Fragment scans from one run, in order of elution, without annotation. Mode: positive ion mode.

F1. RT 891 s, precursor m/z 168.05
over 60% at m/z 102.96.
25 to 60% at m/z 100.96; 107.05; 108.11; 110.96; 112.94.
5 to 25% at m/z 102.43; 103.50; 103.95; 104.75; 124.99; 130.02; 138.98; 140.26; 147.72; 158.06; 160.92; 162.12.

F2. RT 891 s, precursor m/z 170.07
over 60% at m/z 100.97.
25 to 60% at m/z 103.04.
5 to 25% at m/z 100.87; 101.02; 106.24; 106.36; 106.44; 106.60; 110.23; 123.74; 134.90; 137.85; 142.93; 147.19; 158.23; 166.66.

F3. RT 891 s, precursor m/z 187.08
over 60% at m/z 100.96.
5 to 25% at m/z 102.96; 106.97; 116.97; 158.97; 162.92.
up to 5% at m/z 101.08; 104.04; 106.00; 127.59; 128.01; 130.96; 140.94.

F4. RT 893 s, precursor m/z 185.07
over 60% at m/z 100.96.
5 to 25% at m/z 101.96; 104.95; 112.07; 112.92; 112.96; 122.88; 128.96; 130.16; 132.96; 154.89; 168.89.
up to 5% at m/z 100.08; 100.84; 101.07; 101.15; 101.25; 101.30; 120.97; 125.94; 151.73; 154.40; 156.50; 168.01; 176.09; 178.01.

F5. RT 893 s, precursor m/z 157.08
over 60% at m/z 123.93.
25 to 60% at m/z 100.95.
5 to 25% at m/z 102.29; 105.36; 111.85; 114.59; 122.65; 125.41; 128.57; 130.61; 132.96; 134.03; 141.99; 142.67; 142.73.

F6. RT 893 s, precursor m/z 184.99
over 60% at m/z 100.96.
5 to 25% at m/z 101.04; 101.96; 102.93; 102.95; 113.95; 124.93; 129.26; 129.34; 144.96; 171.10.
up to 5% at m/z 114.03; 118.98; 120.41; 128.97; 129.03; 132.59; 145.59; 146.78; 147.79; 148.52; 162.37; 165.34; 172.30; 178.02.

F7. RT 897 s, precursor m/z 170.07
over 60% at m/z 100.96.
25 to 60% at m/z 102.95; 142.07; 170.10.
5 to 25% at m/z 104.95; 104.97; 107.33; 107.80; 110.45; 118.73; 123.16; 125.30; 129.41; 129.96; 138.14; 168.42.

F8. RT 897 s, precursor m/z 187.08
over 60% at m/z 100.96.
5 to 25% at m/z 105.03; 112.96; 120.96; 122.95; 126.94; 136.42; 144.93.
up to 5% at m/z 101.02; 101.08; 101.10; 101.96; 102.96; 105.11; 113.35; 121.03; 121.24; 124.96; 128.95.

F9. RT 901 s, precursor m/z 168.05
over 60% at m/z 102.96.
25 to 60% at m/z 106.01.
5 to 25% at m/z 104.95; 106.44; 110.09; 111.01; 115.91; 124.59; 137.53; 137.65; 147.60; 148.06; 152.83; 158.47; 165.34.

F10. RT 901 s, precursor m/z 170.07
over 60% at m/z 102.95; 105.68; 128.06; 132.96.
25 to 60% at m/z 105.03.
5 to 25% at m/z 105.74; 115.52; 120.95; 123.72; 140.93; 142.41; 144.14; 160.20; 165.25.

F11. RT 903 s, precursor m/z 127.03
over 60% at m/z 107.94.
5 to 25% at m/z 100.28; 102.96; 105.00; 113.89; 115.63; 122.86; 127.26.

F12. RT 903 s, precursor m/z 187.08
over 60% at m/z 100.96.
25 to 60% at m/z 102.96.
5 to 25% at m/z 141.92; 144.03; 146.06.
up to 5% at m/z 100.08; 101.14; 101.26; 101.96; 114.00; 114.98; 117.60; 120.96; 123.04; 128.06; 130.53; 138.21; 140.05; 166.59; 184.86.

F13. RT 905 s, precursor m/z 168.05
over 60% at m/z 101.96; 106.99; 128.96.
25 to 60% at m/z 100.96; 107.96; 131.96; 161.92.
5 to 25% at m/z 108.08; 121.17; 128.51; 129.01; 129.10; 137.63; 144.70; 157.07; 157.33; 161.83; 166.14; 167.76.

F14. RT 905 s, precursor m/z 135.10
over 60% at m/z 100.96; 104.95; 105.07.
25 to 60% at m/z 103.11; 106.06.
5 to 25% at m/z 112.68; 115.16.

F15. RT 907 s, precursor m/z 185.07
over 60% at m/z 100.96.
5 to 25% at m/z 101.82; 101.96; 102.96; 104.00; 104.97; 111.45; 111.97; 117.95; 124.96; 140.93; 141.31; 141.93.
up to 5% at m/z 101.00; 101.07; 103.16; 103.27; 109.00; 113.22; 116.37; 123.93; 127.27; 127.77; 129.53; 146.08; 148.82; 154.79; 164.14; 177.27.

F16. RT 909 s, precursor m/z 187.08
over 60% at m/z 100.96.
5 to 25% at m/z 101.95; 102.68; 102.96; 103.96; 104.93; 108.97; 122.94; 132.96; 172.45; 176.90.
up to 5% at m/z 101.00; 101.07; 102.36; 106.92; 110.93; 115.43; 142.94; 144.30; 159.43; 161.47; 172.00.

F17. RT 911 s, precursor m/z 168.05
over 60% at m/z 110.96.
25 to 60% at m/z 102.95; 108.96; 145.93.
5 to 25% at m/z 100.97; 105.59; 122.85; 126.99; 129.07; 129.96; 145.16; 150.64.

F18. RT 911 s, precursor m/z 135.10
over 60% at m/z 106.06.
25 to 60% at m/z 121.08.
5 to 25% at m/z 103.05; 105.84; 106.19; 130.97.
up to 5% at m/z 110.08; 110.36; 110.89; 116.63; 133.49.

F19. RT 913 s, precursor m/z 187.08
over 60% at m/z 100.96.
25 to 60% at m/z 102.96.
5 to 25% at m/z 116.97; 122.96; 128.96; 178.92.
up to 5% at m/z 120.97; 122.71; 124.94; 137.94; 151.01; 152.95; 161.06; 162.94; 170.46; 174.88.

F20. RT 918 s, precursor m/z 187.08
over 60% at m/z 100.96.
5 to 25% at m/z 101.96; 104.95; 107.00; 115.04; 117.02; 120.95; 126.94; 132.96; 142.93; 156.90; 160.94; 178.93; 180.91.
up to 5% at m/z 101.65; 102.95; 107.91; 110.95; 115.16; 140.38; 162.93.

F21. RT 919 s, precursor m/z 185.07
over 60% at m/z 100.96.
5 to 25% at m/z 101.03; 101.94; 102.09; 102.95; 104.90; 107.08; 132.07; 136.91; 140.94; 142.93; 160.99.
up to 5% at m/z 100.27; 101.08; 101.44; 101.51; 101.98; 103.83; 106.95; 114.96; 117.30; 122.95; 123.67; 132.62; 138.95; 154.48; 155.69.

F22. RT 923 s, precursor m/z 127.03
over 60% at m/z 102.95.
5 to 25% at m/z 103.08.

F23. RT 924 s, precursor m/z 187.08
over 60% at m/z 100.96.
5 to 25% at m/z 102.95; 108.97; 115.92; 116.06; 122.96; 128.06; 132.96; 142.93; 144.94; 145.99; 152.92; 160.91.
up to 5% at m/z 101.96; 101.98; 103.95; 128.09.

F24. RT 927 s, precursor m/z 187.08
over 60% at m/z 100.96.
5 to 25% at m/z 101.96; 102.95; 103.96; 111.95; 123.93; 126.94; 153.88; 174.88.
up to 5% at m/z 101.03; 101.20; 106.96; 129.86; 130.98; 139.97; 160.92.

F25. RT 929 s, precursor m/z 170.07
over 60% at m/z 130.07.
25 to 60% at m/z 125.97; 126.94; 159.92.
5 to 25% at m/z 109.41; 116.20; 122.26; 122.80; 124.94; 129.33; 150.22; 150.32; 151.95; 155.96; 164.58; 169.72.

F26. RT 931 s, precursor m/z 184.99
over 60% at m/z 100.96.
5 to 25% at m/z 101.06; 101.95; 102.94; 104.93; 105.46; 112.96.
up to 5% at m/z 101.10; 101.99; 120.96; 121.33; 121.44; 122.06; 125.93; 132.95; 134.91.

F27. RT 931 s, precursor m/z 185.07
over 60% at m/z 100.96.
25 to 60% at m/z 123.05.
5 to 25% at m/z 101.95; 102.95; 109.06; 128.92; 131.06.
up to 5% at m/z 100.59; 103.02; 104.77; 129.14; 144.92; 174.89.

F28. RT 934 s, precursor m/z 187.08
over 60% at m/z 100.96.
5 to 25% at m/z 101.57; 101.95; 102.96; 108.96; 127.95; 128.06; 142.93; 147.10; 160.92; 174.88.
up to 5% at m/z 101.04; 106.41; 112.97; 127.10.

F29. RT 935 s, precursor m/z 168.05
over 60% at m/z 100.95; 103.96.
25 to 60% at m/z 103.06; 105.56; 120.95; 129.96.
5 to 25% at m/z 103.57; 105.59; 106.21; 114.95; 114.98; 135.33; 137.91; 148.57; 152.66; 160.97.

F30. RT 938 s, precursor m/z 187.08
over 60% at m/z 100.96.
5 to 25% at m/z 101.96; 102.17; 104.93; 104.95; 108.96; 113.94; 120.95; 121.28; 132.97; 171.09.
up to 5% at m/z 101.01; 102.95; 105.31; 105.39; 107.33; 115.16; 121.00; 121.35; 130.21; 148.06; 161.26; 172.49; 180.76; 180.95; 181.35; 182.37.

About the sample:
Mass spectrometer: 6530 QTOF/MS
This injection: run type: blank
Project: sildenafil citrate in vitro metabolism data at human, rat, mouse, monkey, dog microsome
